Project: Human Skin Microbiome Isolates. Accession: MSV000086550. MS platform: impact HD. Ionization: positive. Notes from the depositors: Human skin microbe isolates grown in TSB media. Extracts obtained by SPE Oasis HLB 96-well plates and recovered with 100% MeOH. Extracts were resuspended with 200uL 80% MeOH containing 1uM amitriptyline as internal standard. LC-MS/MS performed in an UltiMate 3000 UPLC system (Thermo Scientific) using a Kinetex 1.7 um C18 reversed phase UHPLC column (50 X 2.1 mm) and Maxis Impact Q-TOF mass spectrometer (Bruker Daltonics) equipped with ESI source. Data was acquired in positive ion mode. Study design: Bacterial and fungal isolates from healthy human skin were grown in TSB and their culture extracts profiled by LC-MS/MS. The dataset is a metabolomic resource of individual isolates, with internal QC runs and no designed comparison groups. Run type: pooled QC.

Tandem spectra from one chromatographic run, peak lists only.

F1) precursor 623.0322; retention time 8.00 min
Ion at 269.9216, int. 54
Ion at 309.9402, int. 53
Ion at 331.9451, int. 119
Ion at 351.9522, int. 78
Ion at 393.9648, int. 199
Ion at 413.9703, int. 121
Ion at 415.9662, int. 161
Ion at 455.9819, int. 236
Ion at 475.9894, int. 221
Ion at 477.9842, int. 345
Ion at 540.0036, int. 999
Ion at 541.0073, int. 74
Ion at 558.0159, int. 292
Ion at 623.0311, int. 911

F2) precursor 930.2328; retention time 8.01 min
Ion at 299.0503, int. 183
Ion at 355.0608, int. 477
Ion at 356.0612, int. 315
Ion at 357.0593, int. 407
Ion at 358.0599, int. 129
Ion at 359.0193, int. 153
Ion at 360.0212, int. 126
Ion at 361.0200, int. 156
Ion at 371.0932, int. 120
Ion at 372.0936, int. 112
Ion at 373.0896, int. 164
Ion at 429.0847, int. 130
Ion at 431.0810, int. 174
Ion at 930.2300, int. 999

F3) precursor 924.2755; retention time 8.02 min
Ion at 223.0463, int. 179
Ion at 284.9970, int. 165
Ion at 299.0501, int. 362
Ion at 341.0078, int. 103
Ion at 355.0611, int. 999
Ion at 356.0614, int. 367
Ion at 357.0591, int. 205
Ion at 359.0197, int. 382
Ion at 360.0197, int. 108
Ion at 371.0927, int. 368
Ion at 372.0944, int. 137
Ion at 429.0832, int. 314
Ion at 430.0835, int. 122
Ion at 445.1140, int. 145

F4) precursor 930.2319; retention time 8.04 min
Ion at 299.0513, int. 254
Ion at 301.0480, int. 171
Ion at 355.0609, int. 699
Ion at 356.0615, int. 447
Ion at 357.0590, int. 554
Ion at 358.0591, int. 203
Ion at 359.0188, int. 295
Ion at 360.0207, int. 211
Ion at 361.0184, int. 221
Ion at 371.0931, int. 206
Ion at 372.0924, int. 178
Ion at 373.0913, int. 205
Ion at 431.0815, int. 237
Ion at 930.2303, int. 999

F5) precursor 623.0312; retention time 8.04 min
Ion at 289.9306, int. 77
Ion at 331.9446, int. 135
Ion at 351.9502, int. 76
Ion at 393.9645, int. 214
Ion at 413.9703, int. 164
Ion at 415.9670, int. 175
Ion at 455.9812, int. 148
Ion at 457.9762, int. 81
Ion at 475.9898, int. 259
Ion at 477.9851, int. 377
Ion at 540.0038, int. 999
Ion at 541.0065, int. 98
Ion at 558.0153, int. 376
Ion at 623.0326, int. 950

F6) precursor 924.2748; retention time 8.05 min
Ion at 223.0466, int. 176
Ion at 284.9970, int. 162
Ion at 299.0498, int. 332
Ion at 341.0078, int. 100
Ion at 355.0611, int. 999
Ion at 356.0616, int. 346
Ion at 357.0586, int. 238
Ion at 359.0202, int. 385
Ion at 360.0198, int. 115
Ion at 371.0923, int. 397
Ion at 372.0933, int. 144
Ion at 429.0826, int. 327
Ion at 430.0837, int. 130
Ion at 445.1148, int. 124

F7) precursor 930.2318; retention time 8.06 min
Ion at 299.0509, int. 307
Ion at 355.0606, int. 679
Ion at 356.0614, int. 545
Ion at 357.0589, int. 632
Ion at 358.0596, int. 208
Ion at 359.0197, int. 279
Ion at 360.0193, int. 159
Ion at 361.0172, int. 251
Ion at 371.0927, int. 217
Ion at 372.0935, int. 267
Ion at 373.0893, int. 224
Ion at 430.0819, int. 170
Ion at 431.0816, int. 212
Ion at 930.2311, int. 999

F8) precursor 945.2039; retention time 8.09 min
Ion at 226.9327, int. 55
Ion at 429.0833, int. 57
Ion at 433.0763, int. 76
Ion at 434.0742, int. 66
Ion at 467.0974, int. 57
Ion at 541.1175, int. 252
Ion at 615.1447, int. 77
Ion at 739.4438, int. 135
Ion at 740.4450, int. 59
Ion at 945.2045, int. 999

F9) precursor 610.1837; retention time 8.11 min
Ion at 73.0119, int. 111
Ion at 149.0204, int. 180
Ion at 167.0328, int. 143
Ion at 221.0668, int. 201
Ion at 239.0793, int. 375
Ion at 266.9844, int. 146
Ion at 284.9972, int. 438
Ion at 285.9968, int. 147
Ion at 299.0503, int. 409
Ion at 300.0509, int. 147
Ion at 355.0603, int. 999
Ion at 356.0614, int. 363
Ion at 357.0582, int. 211
Ion at 418.9889, int. 105

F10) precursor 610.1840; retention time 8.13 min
Ion at 149.0203, int. 198
Ion at 167.0332, int. 198
Ion at 221.0668, int. 247
Ion at 239.0787, int. 480
Ion at 266.9848, int. 152
Ion at 281.0373, int. 155
Ion at 284.9969, int. 472
Ion at 299.0495, int. 459
Ion at 300.0501, int. 139
Ion at 355.0607, int. 999
Ion at 356.0612, int. 408
Ion at 357.0579, int. 221
Ion at 400.9773, int. 136
Ion at 418.9895, int. 142

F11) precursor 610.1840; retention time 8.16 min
Ion at 149.0206, int. 172
Ion at 167.0329, int. 176
Ion at 221.0666, int. 199
Ion at 239.0786, int. 440
Ion at 240.0806, int. 127
Ion at 266.9855, int. 148
Ion at 281.0371, int. 143
Ion at 284.9968, int. 457
Ion at 285.9972, int. 138
Ion at 299.0496, int. 464
Ion at 355.0609, int. 999
Ion at 356.0615, int. 382
Ion at 357.0588, int. 198
Ion at 418.9882, int. 152

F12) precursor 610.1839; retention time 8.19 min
Ion at 73.0112, int. 126
Ion at 149.0204, int. 195
Ion at 167.0329, int. 178
Ion at 221.0665, int. 218
Ion at 239.0788, int. 442
Ion at 266.9849, int. 147
Ion at 281.0382, int. 152
Ion at 284.9967, int. 425
Ion at 285.9968, int. 120
Ion at 299.0496, int. 473
Ion at 355.0608, int. 999
Ion at 356.0614, int. 389
Ion at 357.0583, int. 207
Ion at 418.9890, int. 163
